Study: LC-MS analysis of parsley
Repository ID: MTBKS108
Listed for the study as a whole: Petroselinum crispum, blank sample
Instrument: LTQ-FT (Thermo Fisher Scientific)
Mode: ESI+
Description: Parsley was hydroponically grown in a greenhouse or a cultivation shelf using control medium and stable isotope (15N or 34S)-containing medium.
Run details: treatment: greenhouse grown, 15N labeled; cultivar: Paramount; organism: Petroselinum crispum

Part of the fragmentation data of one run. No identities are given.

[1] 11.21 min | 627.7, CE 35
Major (above 15% of base peak): 459.8; 542.9; 543.8
Minor (below 15%): 406.0; 458.5; 460.6; 519.5; 521.8; 567.7

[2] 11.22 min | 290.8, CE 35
Major (above 15% of base peak): 206.8
Minor (below 15%): 122.8

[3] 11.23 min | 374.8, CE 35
Major (above 15% of base peak): 290.7
Minor (below 15%): 212.8; 286.8; 314.9

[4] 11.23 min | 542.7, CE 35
Major (above 15% of base peak): 458.4
Minor (below 15%): 206.9; 290.8; 374.6; 482.7

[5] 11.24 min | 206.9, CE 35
Major (above 15% of base peak): 122.8

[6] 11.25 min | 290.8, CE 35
Major (above 15% of base peak): 206.8
Minor (below 15%): 122.8

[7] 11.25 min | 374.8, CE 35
Major (above 15% of base peak): 290.8
Minor (below 15%): 206.8; 212.9; 286.9; 314.8

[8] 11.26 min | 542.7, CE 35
Major (above 15% of base peak): 458.5
Minor (below 15%): 206.9; 290.9; 374.8; 457.9; 482.6

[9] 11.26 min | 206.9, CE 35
Major (above 15% of base peak): 122.9

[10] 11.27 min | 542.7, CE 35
Major (above 15% of base peak): 458.5
Minor (below 15%): 206.9; 290.9; 374.6

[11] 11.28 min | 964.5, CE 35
Major (above 15% of base peak): 542.4; 794.2; 796.5; 834.4; 880.3

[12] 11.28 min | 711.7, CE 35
Major (above 15% of base peak): 542.8; 626.8
Minor (below 15%): 543.7; 604.4; 626.2; 627.7; 647.1; 650.6

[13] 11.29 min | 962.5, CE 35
Major (above 15% of base peak): 542.8; 710.5; 853.0; 878.0

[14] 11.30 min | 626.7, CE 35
Major (above 15% of base peak): 458.7; 542.5
Minor (below 15%): 290.9; 458.0; 520.6; 541.9; 543.2; 580.8

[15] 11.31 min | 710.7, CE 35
Major (above 15% of base peak): 458.5; 542.5; 626.1; 626.9
Minor (below 15%): 290.7; 544.6; 597.2; 604.1; 624.6; 664.6

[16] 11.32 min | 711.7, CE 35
Major (above 15% of base peak): 542.9; 626.8
Minor (below 15%): 459.1; 543.7; 604.1; 605.8; 627.9; 650.6

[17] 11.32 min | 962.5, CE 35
Major (above 15% of base peak): 542.7; 626.6; 714.9; 794.5; 877.8; 878.7; 920.2

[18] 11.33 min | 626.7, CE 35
Major (above 15% of base peak): 458.6; 542.4
Minor (below 15%): 290.8; 457.9; 520.5

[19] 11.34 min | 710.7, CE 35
Major (above 15% of base peak): 542.5; 626.0; 626.8
Minor (below 15%): 290.7; 374.5; 458.7; 541.8; 543.2; 625.1; 664.5

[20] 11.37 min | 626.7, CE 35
Major (above 15% of base peak): 458.6; 542.4
Minor (below 15%): 290.7

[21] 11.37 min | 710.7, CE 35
Major (above 15% of base peak): 458.7; 542.6; 625.9; 626.8
Minor (below 15%): 290.9; 529.2; 541.8; 548.5; 664.5; 668.2

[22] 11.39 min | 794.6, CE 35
Major (above 15% of base peak): 458.7; 542.4; 626.3; 710.4
Minor (below 15%): 290.7; 374.6; 625.4; 708.6; 709.7; 748.6

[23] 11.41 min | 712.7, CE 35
Major (above 15% of base peak): 292.8; 458.6; 460.6; 542.6; 543.9; 544.6; 627.9; 628.7
Minor (below 15%): 627.0; 666.5

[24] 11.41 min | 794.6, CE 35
Major (above 15% of base peak): 458.4; 542.4; 626.4; 710.3
Minor (below 15%): 290.8; 374.7; 625.7; 709.7

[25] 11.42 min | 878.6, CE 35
Major (above 15% of base peak): 458.6; 542.4; 626.3; 710.4; 793.5; 794.2
Minor (below 15%): 290.8; 457.7; 709.6

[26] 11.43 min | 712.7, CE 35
Major (above 15% of base peak): 542.4; 544.5; 626.6; 628.1; 628.8
Minor (below 15%): 458.3; 460.4; 543.0; 592.6; 665.9

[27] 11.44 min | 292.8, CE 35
Major (above 15% of base peak): 206.8; 208.8
Minor (below 15%): 122.8; 124.9

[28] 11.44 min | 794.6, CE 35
Major (above 15% of base peak): 458.7; 542.5; 626.3; 710.2
Minor (below 15%): 290.8; 374.7; 458.0; 625.7; 709.5

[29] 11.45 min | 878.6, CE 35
Major (above 15% of base peak): 458.5; 542.4; 626.3; 710.2; 793.6; 794.2
Minor (below 15%): 290.7; 374.6

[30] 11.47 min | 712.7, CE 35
Major (above 15% of base peak): 460.2; 542.6; 543.9; 544.6; 627.0; 627.9; 628.9
Minor (below 15%): 458.4; 460.9; 666.2

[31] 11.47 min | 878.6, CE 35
Major (above 15% of base peak): 458.6; 542.4; 626.5; 710.2; 793.8; 794.4
Minor (below 15%): 290.8; 457.9; 625.9; 709.5

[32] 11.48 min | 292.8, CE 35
Major (above 15% of base peak): 206.9; 208.8
Minor (below 15%): 122.9; 124.9

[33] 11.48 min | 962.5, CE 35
Major (above 15% of base peak): 626.1; 626.7; 793.7; 812.4; 877.7; 878.4

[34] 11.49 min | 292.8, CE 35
Major (above 15% of base peak): 206.9; 208.8
Minor (below 15%): 122.9; 124.9

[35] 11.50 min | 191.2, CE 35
Major (above 15% of base peak): 60.9; 131.0
Minor (below 15%): 85.0; 122.9

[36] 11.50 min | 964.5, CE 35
Major (above 15% of base peak): 544.8; 712.6; 795.4; 796.3; 880.6

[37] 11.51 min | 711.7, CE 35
Major (above 15% of base peak): 626.8
Minor (below 15%): 377.1; 543.1; 543.7; 553.0; 627.4

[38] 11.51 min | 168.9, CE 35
Major (above 15% of base peak): 84.9

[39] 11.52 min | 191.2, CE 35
Major (above 15% of base peak): 60.9; 131.0
Minor (below 15%): 84.9; 122.9; 173.1

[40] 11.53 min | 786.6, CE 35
Major (above 15% of base peak): 532.5; 534.6; 618.4; 701.6; 702.3
Minor (below 15%): 450.7; 542.6; 616.4; 617.6; 700.1

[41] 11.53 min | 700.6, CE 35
Major (above 15% of base peak): 531.7; 532.6; 616.3; 617.0; 682.9
Minor (below 15%): 347.2; 448.7; 458.6; 556.8; 654.9

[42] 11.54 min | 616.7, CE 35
Major (above 15% of base peak): 532.4
Minor (below 15%): 542.5; 570.2; 587.0

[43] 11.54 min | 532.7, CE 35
Major (above 15% of base peak): 448.5
Minor (below 15%): 280.8; 290.7; 364.6; 374.6

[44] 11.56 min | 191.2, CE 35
Major (above 15% of base peak): 60.9; 131.0
Minor (below 15%): 85.0; 122.8; 173.0

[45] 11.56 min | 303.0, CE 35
Major (above 15% of base peak): 122.9; 218.9; 228.8; 285.4
Minor (below 15%): 141.2; 232.1; 235.0; 284.5

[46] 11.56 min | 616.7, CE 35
Major (above 15% of base peak): 532.6
Minor (below 15%): 455.2; 459.2; 502.8; 542.4

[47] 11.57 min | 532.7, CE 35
Major (above 15% of base peak): 448.6
Minor (below 15%): 280.8; 290.7; 364.7; 374.7; 459.0

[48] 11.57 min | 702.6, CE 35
Major (above 15% of base peak): 534.4; 616.6; 618.4
Minor (below 15%): 326.9; 450.3; 458.5; 489.0; 597.0; 619.2; 654.9

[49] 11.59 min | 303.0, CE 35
Major (above 15% of base peak): 122.9; 141.0; 218.9
Minor (below 15%): 112.8; 173.1; 213.1; 229.2; 235.0; 272.9; 285.2

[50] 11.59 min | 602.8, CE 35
Major (above 15% of base peak): 434.7; 459.0; 518.7
Minor (below 15%): 182.9; 267.0; 350.7; 416.9; 431.1; 518.0; 556.6

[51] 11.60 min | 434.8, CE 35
Major (above 15% of base peak): 350.8; 360.9
Minor (below 15%): 183.1; 210.8; 225.2; 315.0; 388.2; 391.0; 415.7; 416.9

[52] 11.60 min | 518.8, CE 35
Major (above 15% of base peak): 350.7; 434.6
Minor (below 15%): 183.0; 206.9; 266.9; 290.7; 385.0; 444.9; 472.7

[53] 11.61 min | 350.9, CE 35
Major (above 15% of base peak): 182.9; 266.9
Minor (below 15%): 235.1; 332.7

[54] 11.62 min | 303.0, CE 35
Major (above 15% of base peak): 122.8; 141.0
Minor (below 15%): 145.0; 163.0; 229.2; 243.0; 245.3; 257.2; 267.3; 285.2

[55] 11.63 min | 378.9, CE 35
Major (above 15% of base peak): 235.0; 295.0; 361.1
Minor (below 15%): 182.9; 211.0; 248.2; 251.0; 263.1; 343.4; 349.1

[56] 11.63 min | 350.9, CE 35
Major (above 15% of base peak): 182.9; 266.9
Minor (below 15%): 149.3; 211.1; 212.9; 215.3; 332.6; 333.3; 351.1

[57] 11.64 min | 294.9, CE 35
Major (above 15% of base peak): 211.0
Minor (below 15%): 232.8; 248.9; 251.0; 265.1; 276.4; 277.1

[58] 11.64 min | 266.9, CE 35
Major (above 15% of base peak): 85.0; 86.9; 105.0; 109.0; 126.9; 182.9
Minor (below 15%): 96.9; 98.9; 129.0; 171.0

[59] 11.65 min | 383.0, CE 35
Major (above 15% of base peak): 210.9; 248.9
Minor (below 15%): 364.9

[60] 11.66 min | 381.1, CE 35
Major (above 15% of base peak): 209.1; 210.0; 211.0; 224.9; 227.0; 233.0; 247.8; 249.0; 296.9; 363.1

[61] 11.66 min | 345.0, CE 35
Major (above 15% of base peak): 211.0; 284.9; 327.0
Minor (below 15%): 182.9; 229.0; 255.1; 261.0; 270.8; 299.2; 301.0

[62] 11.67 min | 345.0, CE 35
Major (above 15% of base peak): 210.9; 327.1
Minor (below 15%): 228.9; 260.9; 271.0; 283.1; 285.0; 299.0; 326.4

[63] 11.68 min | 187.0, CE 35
Major (above 15% of base peak): 168.9

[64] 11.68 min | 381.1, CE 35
Major (above 15% of base peak): 195.0; 209.0; 210.4; 211.0; 224.9; 233.0; 247.1; 248.0; 362.9
Minor (below 15%): 248.9

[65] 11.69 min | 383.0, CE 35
Major (above 15% of base peak): 210.9; 248.8
Minor (below 15%): 364.9

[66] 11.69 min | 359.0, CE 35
Major (above 15% of base peak): 340.5; 341.4
Minor (below 15%): 102.0; 105.8; 211.0; 223.1; 225.1; 313.3; 314.6; 315.3

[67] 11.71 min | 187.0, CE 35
Major (above 15% of base peak): 169.0

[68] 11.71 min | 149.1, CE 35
Major (above 15% of base peak): 130.9
Minor (below 15%): 103.1

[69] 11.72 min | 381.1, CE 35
Major (above 15% of base peak): 208.9; 211.0; 225.1; 233.0; 363.1
Minor (below 15%): 135.2; 195.0; 229.5; 246.9; 247.9

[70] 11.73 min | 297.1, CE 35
Major (above 15% of base peak): 149.0
Minor (below 15%): 131.0; 261.1; 279.0

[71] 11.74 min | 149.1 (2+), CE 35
Major (above 15% of base peak): 131.0
Minor (below 15%): 103.0

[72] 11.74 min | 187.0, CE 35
Major (above 15% of base peak): 168.9

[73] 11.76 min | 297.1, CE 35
Major (above 15% of base peak): 149.0
Minor (below 15%): 131.0

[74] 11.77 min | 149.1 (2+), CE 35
Major (above 15% of base peak): 130.9
Minor (below 15%): 102.9

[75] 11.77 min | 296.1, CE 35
Major (above 15% of base peak): 133.2; 148.2; 196.3; 227.0; 232.5; 236.3; 240.5; 254.9; 269.4

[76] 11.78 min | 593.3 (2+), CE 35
Major (above 15% of base peak): 225.1; 251.2; 341.2; 408.8; 445.1; 458.8; 495.1; 547.1; 575.3; 1157.6

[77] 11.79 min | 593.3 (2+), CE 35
Major (above 15% of base peak): 249.2; 249.9; 386.9; 388.9; 406.9; 532.9; 574.3

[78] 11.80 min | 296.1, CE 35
Major (above 15% of base peak): 148.0; 179.0; 184.9; 230.1; 235.9; 252.3; 268.3; 277.9

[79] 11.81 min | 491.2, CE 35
Major (above 15% of base peak): 148.8; 184.6; 197.2; 342.9; 357.2; 379.3; 386.9; 446.2; 473.4

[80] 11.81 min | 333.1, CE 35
Major (above 15% of base peak): 185.0; 315.1
Minor (below 15%): 152.9; 171.0; 213.1

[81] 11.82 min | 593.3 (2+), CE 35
Major (above 15% of base peak): 250.0; 371.1; 444.9; 503.5; 533.3; 573.1; 1046.3

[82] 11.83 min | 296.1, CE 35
Major (above 15% of base peak): 113.2; 136.1; 148.1; 166.9; 179.1; 234.0; 268.0; 269.2; 277.9

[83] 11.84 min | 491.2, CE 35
Major (above 15% of base peak): 149.1; 185.1; 403.1; 473.3

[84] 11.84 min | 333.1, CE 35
Major (above 15% of base peak): 185.0; 315.1
Minor (below 15%): 153.0; 171.0

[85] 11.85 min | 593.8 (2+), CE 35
Major (above 15% of base peak): 251.2; 299.0; 362.0; 445.6; 509.1; 535.5

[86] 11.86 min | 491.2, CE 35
Major (above 15% of base peak): 149.1; 229.3; 314.9; 357.4; 445.2; 473.2

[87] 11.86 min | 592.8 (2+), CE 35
Major (above 15% of base peak): 290.2; 296.3; 309.4; 444.1; 463.3; 466.1; 575.0

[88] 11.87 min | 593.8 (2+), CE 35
Major (above 15% of base peak): 250.9; 322.9; 391.3; 442.3; 445.4; 456.8; 487.1; 503.2; 548.0; 575.0

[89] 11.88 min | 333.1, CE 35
Major (above 15% of base peak): 185.0; 314.6; 315.3
Minor (below 15%): 153.0; 171.0; 289.3

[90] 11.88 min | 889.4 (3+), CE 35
Major (above 15% of base peak): 642.6

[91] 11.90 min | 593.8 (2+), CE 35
Major (above 15% of base peak): 251.0; 305.3; 431.3; 445.8; 477.2; 481.3; 503.1

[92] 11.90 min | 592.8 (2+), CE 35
Major (above 15% of base peak): 220.1; 297.0; 399.9; 405.4; 444.3; 483.7; 503.7; 574.1; 575.2; 974.7

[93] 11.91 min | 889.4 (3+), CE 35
Major (above 15% of base peak): 310.8; 709.5

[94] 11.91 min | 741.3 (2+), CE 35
Major (above 15% of base peak): 223.0; 398.9; 503.0

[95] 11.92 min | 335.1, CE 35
Major (above 15% of base peak): 317.1
Minor (below 15%): 186.9

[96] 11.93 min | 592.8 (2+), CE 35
Major (above 15% of base peak): 184.0; 289.2; 297.2; 317.3; 337.3; 369.3; 406.0; 443.8; 445.1; 574.4

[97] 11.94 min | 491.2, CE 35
Major (above 15% of base peak): 149.1; 303.8; 309.2; 345.0

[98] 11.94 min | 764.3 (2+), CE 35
Major (above 15% of base peak): 404.2; 470.4; 504.1; 1379.3

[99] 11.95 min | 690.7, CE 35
Major (above 15% of base peak): 319.3; 334.9; 367.1; 495.0; 529.0; 542.2; 599.3; 631.2; 672.1; 673.5

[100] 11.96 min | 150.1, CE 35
Major (above 15% of base peak): 131.9
Minor (below 15%): 104.1
